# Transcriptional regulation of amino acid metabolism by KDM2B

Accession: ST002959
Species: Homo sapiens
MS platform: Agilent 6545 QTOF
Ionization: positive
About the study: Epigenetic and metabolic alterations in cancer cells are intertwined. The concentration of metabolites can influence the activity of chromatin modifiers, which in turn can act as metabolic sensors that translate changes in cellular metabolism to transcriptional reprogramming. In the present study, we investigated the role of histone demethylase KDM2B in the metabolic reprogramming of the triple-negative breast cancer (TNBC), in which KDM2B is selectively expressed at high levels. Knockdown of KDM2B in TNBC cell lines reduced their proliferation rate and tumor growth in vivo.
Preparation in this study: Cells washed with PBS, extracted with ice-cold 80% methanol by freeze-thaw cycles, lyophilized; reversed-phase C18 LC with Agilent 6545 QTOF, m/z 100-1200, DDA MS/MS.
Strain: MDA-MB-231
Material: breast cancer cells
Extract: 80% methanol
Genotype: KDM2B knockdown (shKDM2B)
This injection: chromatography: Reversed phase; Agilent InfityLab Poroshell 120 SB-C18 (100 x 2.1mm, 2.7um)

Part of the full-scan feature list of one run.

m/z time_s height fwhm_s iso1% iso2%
606.9178 1171 2.3e5 96 - -
295.9269 1171 1.9e5 52 - -
100.1123 1175 5.3e5 17 - -
294.9191 1176 4.4e5 51 - -
128.1069 1178 3.8e5 54 - -
185.9734 1180 4.0e5 77 - -
465.3766 1180 1.8e5 62 - -
114.0663 1181 3.8e5 560 - -
194.0069 1183 4.7e5 60 - -
119.9868 1184 2.4e5 77 - -
172.0322 1193 2.7e5 73 - -
100.0759 1194 4.0e5 80 - -
205.0027 1195 3.1e5 172 - -
168.0076 1196 4.1e5 65 - -
91.0392 1212 1.9e5 49 - -
145.9896 1217 2.3e5 102 - -
141.9583 1245 7.7e5 344 - -
182.9844 1263 1.6e5 196 - -
100.1123 1276 4.0e5 12 - -
100.0759 1277 3.7e5 9 - -
100.1123 1285 3.5e5 4 - -
172.9767 1286 1.1e6 135 - -
436.4330 1286 1.7e5 210 - -
136.9892 1502 3.8e5 3 - -
136.9893 1536 3.5e5 18 - -
136.9528 1559 3.3e5 13 - -
136.9893 1571 3.5e5 23 - -
136.9893 1586 3.4e5 10 - -
136.9893 1602 3.5e5 55 - -
114.0663 1738 2.7e5 56 - -
